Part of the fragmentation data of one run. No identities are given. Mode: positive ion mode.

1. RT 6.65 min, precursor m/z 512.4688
**abundant (over 30%)** 495.389
**less abundant (5 to 30%)** 133.085 177.111 213.222 221.137 257.249 265.171 301.273 327.204 328.206 406.754 407.337 414.766 496.394 497.399 509.404
**low abundance (up to 5%)** 199.119 214.225 309.185 415.259 505.864 506.378

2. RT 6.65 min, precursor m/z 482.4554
**abundant (over 30%)** 283.175 465.378
**less abundant (5 to 30%)** 133.086 177.112 221.137 284.182 315.290 466.383 467.384
**low abundance (up to 5%)** 113.132 127.148 183.209 195.121 239.150 265.160 271.262 272.263 377.321 384.229 450.282 461.788 468.385

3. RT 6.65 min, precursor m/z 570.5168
**abundant (over 30%)** 371.228 553.431
**less abundant (5 to 30%)** 133.087 177.111 183.210 221.137 239.150 265.164 271.263 315.288 372.233 554.436 555.435
**low abundance (up to 5%)** 117.088 127.148 205.153 222.145 266.168 327.200 465.383 509.411 568.441

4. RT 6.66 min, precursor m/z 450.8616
**abundant (over 30%)** 221.138 351.199 439.823 440.331 442.301 442.804 448.339
**less abundant (5 to 30%)** 133.086 177.112 261.125 265.162 283.177 298.169 340.211 340.712 348.723 351.700 362.221 440.827 441.321 443.306 448.835

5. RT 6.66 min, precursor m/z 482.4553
**abundant (over 30%)** 283.175 465.379
**less abundant (5 to 30%)** 133.086 177.111 183.211 195.122 221.139 265.164 271.263 284.180 315.289 466.381
**low abundance (up to 5%)** 113.132 178.114 227.238 239.152 316.290 359.311 450.283 450.786 467.382 468.395

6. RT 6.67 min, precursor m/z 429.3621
**abundant (over 30%)** 133.088 177.113 188.099 210.114 221.138 271.263 329.186 329.690 420.288
**less abundant (5 to 30%)** 115.077 144.077 146.090 155.102 166.094 199.164 232.124 243.149 272.156 274.177 409.328 410.347 420.797

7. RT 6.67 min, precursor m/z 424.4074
**abundant (over 30%)** 133.086 239.151 407.337 408.340
**less abundant (5 to 30%)** 113.131 117.091 151.097 177.110 178.119 199.127 221.136 257.247 302.274 318.196 318.694 327.205 409.349 421.366
**low abundance (up to 5%)** 97.106 134.088 168.096 213.222

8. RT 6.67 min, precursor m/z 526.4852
**abundant (over 30%)** 327.201 509.405
**less abundant (5 to 30%)** 133.084 177.113 183.209 221.138 315.292 328.205 510.409
**low abundance (up to 5%)** 134.089 178.116 184.212 222.139 239.151 265.163 271.264 272.260 283.177 309.192 421.347 465.376 511.411

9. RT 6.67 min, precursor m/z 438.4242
**abundant (over 30%)** 239.148 421.352
**less abundant (5 to 30%)** 133.086 177.111 183.209 221.137 227.231 240.153 315.294 422.354 423.362
**low abundance (up to 5%)** 111.073 125.137 127.151 151.101 178.114 195.118 265.171 271.264 340.210 348.845 406.257

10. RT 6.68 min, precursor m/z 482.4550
**abundant (over 30%)** 283.175 465.378
**less abundant (5 to 30%)** 133.086 177.111 284.176 466.382
**low abundance (up to 5%)** 113.132 141.162 183.210 195.120 221.137 227.234 239.148 265.167 271.265 315.288 421.346 467.385

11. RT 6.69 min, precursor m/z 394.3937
**abundant (over 30%)** 195.123 377.326 378.328
**less abundant (5 to 30%)** 113.132 133.085 141.166 177.112 178.116 196.128 221.138 302.134 373.718 379.335
**low abundance (up to 5%)** 102.065 124.081 153.099 183.213 187.146 217.160 221.109 271.281 274.167

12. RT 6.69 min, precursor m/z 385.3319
**abundant (over 30%)** 100.995 107.045 133.083 146.091 161.064 175.094 199.125 207.055 224.937 227.128 239.059 251.116 277.102 283.178 287.180 292.076 309.186 321.126 322.350 323.085 327.133 348.290

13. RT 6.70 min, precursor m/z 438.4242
**abundant (over 30%)** 133.086 177.111 239.149 421.352
**less abundant (5 to 30%)** 134.087 195.122 221.133 240.150 271.263 422.354
**low abundance (up to 5%)** 108.022 113.133 146.091 151.099 183.210 241.159 315.291 340.709 406.269 406.765 417.241 423.359

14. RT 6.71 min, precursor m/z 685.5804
**abundant (over 30%)** 133.086 177.110 265.162 271.265 315.290 503.309
**less abundant (5 to 30%)** 113.130 127.151 131.072 161.117 183.211 221.140 222.143 309.190 317.297 353.217 354.219 371.229 381.119 415.252 504.313 505.302

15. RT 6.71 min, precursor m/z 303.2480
**abundant (over 30%)** 145.086 201.147
**less abundant (5 to 30%)** 105.033 123.112 127.070 135.024 146.089 147.090 173.079 183.220 191.088 202.157 219.157 247.156 281.104 301.145 301.250 303.251

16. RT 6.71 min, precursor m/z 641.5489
**abundant (over 30%)** 177.111 325.198 337.104 459.279
**less abundant (5 to 30%)** 133.085 141.164 178.115 183.210 221.137 227.237 265.162 271.262 309.189 315.285 326.200 327.203 338.107 341.174 353.213 415.249 416.251 460.285

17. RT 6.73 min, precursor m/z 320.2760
**abundant (over 30%)** 145.086 201.149
**less abundant (5 to 30%)** 146.090 173.082 202.151 219.159 303.213 318.207 318.705
**low abundance (up to 5%)** 100.993 191.091 203.150 229.141 247.154 275.174 294.159 304.221

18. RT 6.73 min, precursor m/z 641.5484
**abundant (over 30%)** 325.198 337.104
**less abundant (5 to 30%)** 133.086 177.112 221.138 265.167 271.262 283.172 309.194 315.290 326.203 338.108 341.171 459.278
**low abundance (up to 5%)** 117.092 183.212 223.155 326.240 327.197 421.350 441.267 598.459

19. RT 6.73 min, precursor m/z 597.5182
**abundant (over 30%)** 133.086 177.111 183.210 221.139 315.287 415.251
**less abundant (5 to 30%)** 117.089 134.086 163.079 239.157 265.166 266.162 271.265 272.275 283.170 309.190 327.204 353.213 371.226 397.236 553.427 554.431

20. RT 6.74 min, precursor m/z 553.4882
**abundant (over 30%)** 133.085 177.111 221.137 371.227
**less abundant (5 to 30%)** 127.148 134.083 161.122 175.095 183.210 195.119 227.234 265.165 271.260 283.178 315.290 316.295 327.203 353.219 372.232 447.368 509.413 510.401

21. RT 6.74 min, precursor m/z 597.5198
**abundant (over 30%)** 133.086 177.112 221.137 265.166 271.262 309.195 315.287 415.253
**less abundant (5 to 30%)** 113.130 117.089 134.091 183.211 227.236 283.171 316.287 327.200 397.237 416.259 417.248 509.399 553.426 594.386

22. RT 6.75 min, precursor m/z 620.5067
**abundant (over 30%)** 207.150 230.077 293.171 411.672 575.419 600.493 616.491 617.491 618.497

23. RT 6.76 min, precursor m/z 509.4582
**abundant (over 30%)** 133.085 177.112 183.209 327.201
**less abundant (5 to 30%)** 113.133 125.137 195.119 203.180 221.145 227.236 239.141 265.165 271.263 283.174 285.068 307.985 315.293 328.194 402.694 421.353 465.379 489.353

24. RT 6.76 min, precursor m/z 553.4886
**abundant (over 30%)** 133.086 177.113 315.289 371.228
**less abundant (5 to 30%)** 134.089 161.115 175.100 183.210 211.077 221.138 227.239 265.162 271.264 283.174 309.191 316.294 327.204 353.214 372.234 373.234 509.399 551.329

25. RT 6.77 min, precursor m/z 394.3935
**abundant (over 30%)** 195.123 377.326
**less abundant (5 to 30%)** 133.087 177.113 196.125 378.328
**low abundance (up to 5%)** 107.071 127.147 151.097 183.211 265.163 379.342

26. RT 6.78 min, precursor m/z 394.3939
**abundant (over 30%)** 195.123 377.326
**less abundant (5 to 30%)** 133.086 177.111 196.125 378.332
**low abundance (up to 5%)** 107.071 127.149 141.164 197.127 379.333

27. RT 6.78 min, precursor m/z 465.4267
**abundant (over 30%)** 133.085 283.176
**less abundant (5 to 30%)** 134.090 141.159 177.112 178.116 183.215 195.121 227.241 239.150 265.168 271.263 283.028 284.178 315.291
**low abundance (up to 5%)** 161.123 207.029 215.152 280.109 407.154 421.264 439.260

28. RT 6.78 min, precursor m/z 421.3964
**abundant (over 30%)** 133.086 239.149
**less abundant (5 to 30%)** 134.088 151.097 177.111 183.211 195.128 221.144 227.241 240.153 271.258
**low abundance (up to 5%)** 109.104 113.131 149.028 178.115 188.110 191.069 294.245 315.291 329.178 398.714 407.335

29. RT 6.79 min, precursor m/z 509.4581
**abundant (over 30%)** 133.086 177.111 327.200
**less abundant (5 to 30%)** 109.064 113.130 127.149 134.007 135.104 161.117 183.212 184.217 221.136 239.147 272.262 283.170 290.736 298.829 309.198 315.292 328.205 421.357 501.170

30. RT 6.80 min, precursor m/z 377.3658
**abundant (over 30%)** 195.123
**less abundant (5 to 30%)** 133.085 151.096 177.111 178.115 196.129 197.128
**low abundance (up to 5%)** 97.107 107.070 111.115 144.075 149.059 152.100 153.094 201.043 203.154 227.236 274.148 315.292 315.688 317.099 371.242

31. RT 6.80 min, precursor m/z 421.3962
**abundant (over 30%)** 133.086 239.149
**less abundant (5 to 30%)** 151.095 177.112 179.116 183.210 195.124 221.139 240.153 271.257
**low abundance (up to 5%)** 111.119 113.132 119.087 125.057 200.237 217.046 245.193 315.284 324.180 383.249 385.232 387.284

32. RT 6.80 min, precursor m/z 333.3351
**abundant (over 30%)** 105.034 149.059 150.063 151.097
**less abundant (5 to 30%)** 89.997 107.072 118.948 129.041 133.089 134.090 141.161 152.096 184.212 269.036 311.186 315.137 323.182 331.193 331.238

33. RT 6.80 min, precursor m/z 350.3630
**abundant (over 30%)** 151.096
**less abundant (5 to 30%)** 127.150 133.085 152.100 333.302
**low abundance (up to 5%)** 105.072 109.071 113.132 134.091 153.094 181.197 189.044 189.074 191.138 217.177 221.189 235.067 291.132 301.167 308.285 315.130 334.307

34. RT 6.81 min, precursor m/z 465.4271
**abundant (over 30%)** 133.087 177.111 283.174
**less abundant (5 to 30%)** 89.059 99.118 112.973 172.120 178.113 183.211 195.122 239.156 257.058 271.262 284.179 285.183 291.163 296.188 377.316 381.173 421.348 428.332 463.302

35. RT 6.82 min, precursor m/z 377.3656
**abundant (over 30%)** 133.084 195.123
**less abundant (5 to 30%)** 103.090 107.071 113.130 117.092 125.135 127.146 134.091 141.109 141.171 151.094 151.159 177.113 178.115 184.215 196.126 197.127 250.087 272.276 276.206 281.107

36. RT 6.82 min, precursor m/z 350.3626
**abundant (over 30%)** 151.097 333.299
**less abundant (5 to 30%)** 113.132 133.085 142.167 152.101 334.303
**low abundance (up to 5%)** 107.071 127.146 128.155 134.093 141.164 183.212 215.146 230.152 264.199 271.262 280.881 323.192 334.333 348.128 348.206

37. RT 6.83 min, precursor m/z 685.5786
**abundant (over 30%)** 133.085 134.087 177.113 183.212 221.142 265.165 271.259 309.184 315.288 503.304 504.301
**less abundant (5 to 30%)** 181.199 223.160 267.174 337.101 354.224 355.280 368.135 480.094 485.296 553.438 683.457

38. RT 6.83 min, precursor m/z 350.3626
**abundant (over 30%)** 151.096 333.300
**less abundant (5 to 30%)** 105.033 107.069 127.150 133.084 141.160 150.822 183.205 184.212 239.136 259.230 261.039 261.112 272.258 334.300 335.304 343.069
**low abundance (up to 5%)** 152.103

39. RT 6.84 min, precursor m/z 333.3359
**abundant (over 30%)** 149.061 151.097
**less abundant (5 to 30%)** 105.032 106.038 107.070 150.062 168.989 187.949 221.151 266.830 287.022 296.698 297.706
**low abundance (up to 5%)** 133.086 152.099 234.004

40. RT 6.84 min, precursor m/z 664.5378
**abundant (over 30%)** 109.093 124.074 133.086 134.097 177.106 178.119 191.077 195.822 315.278 325.194 325.710 337.109 365.133 399.303 442.478 450.785 466.809 506.252 644.508 660.517 662.298 662.522

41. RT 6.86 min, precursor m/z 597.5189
**abundant (over 30%)** 133.085 177.111 221.139 315.289 415.255
**less abundant (5 to 30%)** 161.129 175.097 183.209 184.212 223.151 256.153 257.271 271.262 281.097 284.142 309.192 371.230 397.254 416.257 525.283 553.436 595.260

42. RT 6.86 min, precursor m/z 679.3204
**abundant (over 30%)** 337.103 365.136 366.137
**less abundant (5 to 30%)** 163.076 338.108 339.106 677.432 677.479
**low abundance (up to 5%)** 109.106 158.979 187.080 209.091 219.048 219.112 248.132 252.087 328.234 341.193 351.248 362.227 367.145 655.128

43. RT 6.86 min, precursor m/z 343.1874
**abundant (over 30%)** 105.033 163.076
**less abundant (5 to 30%)** 164.080 301.148
**low abundance (up to 5%)** 106.037 139.987 203.010 232.923 237.025 325.261 334.218 340.729 341.127

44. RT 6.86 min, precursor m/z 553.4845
**abundant (over 30%)** 133.085 177.113 183.210 371.227 372.237
**less abundant (5 to 30%)** 137.111 149.093 175.086 222.145 227.233 261.177 265.162 271.267 283.170 315.292 353.230 373.237 421.357 459.292 509.404 541.500 550.424

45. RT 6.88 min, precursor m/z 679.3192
**abundant (over 30%)** 337.105 365.135
**less abundant (5 to 30%)** 338.109 366.140 677.478
**low abundance (up to 5%)** 157.087 158.091 243.047 346.668 371.243 417.339 418.233 513.164 595.347 677.388

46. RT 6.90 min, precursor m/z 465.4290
**abundant (over 30%)** 133.085 177.111 283.176
**less abundant (5 to 30%)** 113.128 127.147 134.089 144.086 151.071 164.040 178.116 184.220 195.125 196.118 221.141 227.241 235.143 239.147 271.265 284.175 295.251 311.014 315.281

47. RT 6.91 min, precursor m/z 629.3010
**abundant (over 30%)** 155.100 161.097 162.835 164.076 185.076 193.089 207.043 233.084 237.129 241.184 261.109 279.108 284.149 297.154 311.252 315.221 405.179 409.112 425.243 441.312 525.836 627.431

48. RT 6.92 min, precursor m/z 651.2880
**abundant (over 30%)** 337.105
**less abundant (5 to 30%)** 311.256 338.109 339.111 365.137 366.141
**low abundance (up to 5%)** 105.037 113.977 121.100 149.130 161.100 173.151 191.157 231.212 232.119 239.120 306.114 312.249 340.117 505.778 544.034 619.394

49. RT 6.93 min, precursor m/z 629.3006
**abundant (over 30%)** 105.038 107.053 125.095 147.116 157.102 183.212 187.072 222.122 277.221 311.254 317.134 337.107 338.109 371.090 409.118 425.243 518.162 562.817 612.429 613.422 616.311 627.415

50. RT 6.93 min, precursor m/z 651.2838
**abundant (over 30%)** 337.104
**less abundant (5 to 30%)** 338.107 339.108 365.135 366.138
**low abundance (up to 5%)** 109.100 121.096 139.111 151.108 163.081 184.882 187.070 264.154 283.258 311.252 326.927 337.842 421.222 432.961 553.844 556.233 614.151

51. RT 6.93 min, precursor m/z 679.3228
**abundant (over 30%)** 337.104 365.136 366.139
**less abundant (5 to 30%)** 338.109 367.139 677.479
**low abundance (up to 5%)** 149.066 159.077 197.010 201.085 246.035 291.092 311.259 313.262 339.108 364.213 392.832 435.312 457.151 518.443 599.736 631.332

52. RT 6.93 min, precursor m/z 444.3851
**abundant (over 30%)** 119.085 141.115 149.059 213.034 215.192 217.192 235.830 236.737 271.010 275.268 282.803 293.124 328.190 332.125 339.066 352.273 355.182 357.077 371.849 383.303 413.303 428.369

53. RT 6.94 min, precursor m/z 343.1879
**abundant (over 30%)** 105.034 163.074
**less abundant (5 to 30%)** 106.036 107.084 121.024 141.112 164.078 293.151 340.213 340.714
**low abundance (up to 5%)** 143.083 164.917 181.055

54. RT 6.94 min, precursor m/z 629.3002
**abundant (over 30%)** 160.120 163.073 242.858 267.061 337.105 409.113 439.325 440.665
**less abundant (5 to 30%)** 117.093 127.113 223.136 233.120 257.243 312.258 326.198 386.212 407.054 453.249 487.950 499.760 507.196 626.829

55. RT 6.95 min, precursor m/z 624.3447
**abundant (over 30%)** 105.035 163.076 337.104
**less abundant (5 to 30%)** 106.036 124.078 164.076 177.160 221.117 222.122 297.089 338.105 339.261 353.290 355.280 367.350 369.138 427.177 435.341 526.321 577.954 606.440 621.448

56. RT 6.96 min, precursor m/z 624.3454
**abundant (over 30%)** 163.075
**less abundant (5 to 30%)** 105.033 164.078 221.117 222.120 337.103 369.131 427.181 621.444
**low abundance (up to 5%)** 91.055 131.091 174.127 262.934 265.186 311.253 323.092 344.997 354.291 434.083 440.857 471.080 622.438

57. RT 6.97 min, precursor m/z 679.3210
**abundant (over 30%)** 337.104 365.135
**less abundant (5 to 30%)** 338.106 366.140
**low abundance (up to 5%)** 133.081 150.059 227.182 306.135 331.241 339.112 367.135 455.309 628.782 677.488

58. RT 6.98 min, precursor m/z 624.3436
**abundant (over 30%)** 163.076
**less abundant (5 to 30%)** 105.034 164.080 221.116 369.134 427.172
**low abundance (up to 5%)** 370.133 416.190 428.178 584.291 607.250 621.454 622.439

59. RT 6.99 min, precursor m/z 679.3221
**abundant (over 30%)** 337.105 365.136
**less abundant (5 to 30%)** 251.135 338.109 366.139
**low abundance (up to 5%)** 127.113 177.117 185.136 193.075 249.110 309.193 338.039 354.220 365.082 367.146 368.140 399.302 500.000 557.965 669.448 675.980 677.258

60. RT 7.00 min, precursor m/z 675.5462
**abundant (over 30%)** 337.105 365.137
**less abundant (5 to 30%)** 149.059 343.159 366.138
**low abundance (up to 5%)** 133.087 177.116 191.176 201.128 253.219 268.150 335.183 338.102 345.308 363.190 364.824 393.254 480.046 558.228 577.362 621.272 659.446

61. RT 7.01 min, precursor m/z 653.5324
**abundant (over 30%)** 337.105 338.109
**less abundant (5 to 30%)** 133.088 339.112
**low abundance (up to 5%)** 124.085 125.097 199.125 289.161 323.121 333.196 341.256 347.246 365.141 366.150 416.067 419.258 421.240 451.325 569.388 633.517 638.491 644.938

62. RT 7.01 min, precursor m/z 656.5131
**abundant (over 30%)** 133.086 653.461 653.965
**less abundant (5 to 30%)** 102.070 216.115 221.137 223.148 338.108 339.116 365.134 367.142 375.198 378.213 417.249 463.277 479.376 560.339 641.458 644.958 653.406 654.464 654.971

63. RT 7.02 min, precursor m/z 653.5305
**abundant (over 30%)** 337.105
**less abundant (5 to 30%)** 338.108 365.136
**low abundance (up to 5%)** 133.088 339.110 340.113 644.951

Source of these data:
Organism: Homo sapiens
Mass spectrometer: maXis
Sample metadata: material: skin swab
Dataset: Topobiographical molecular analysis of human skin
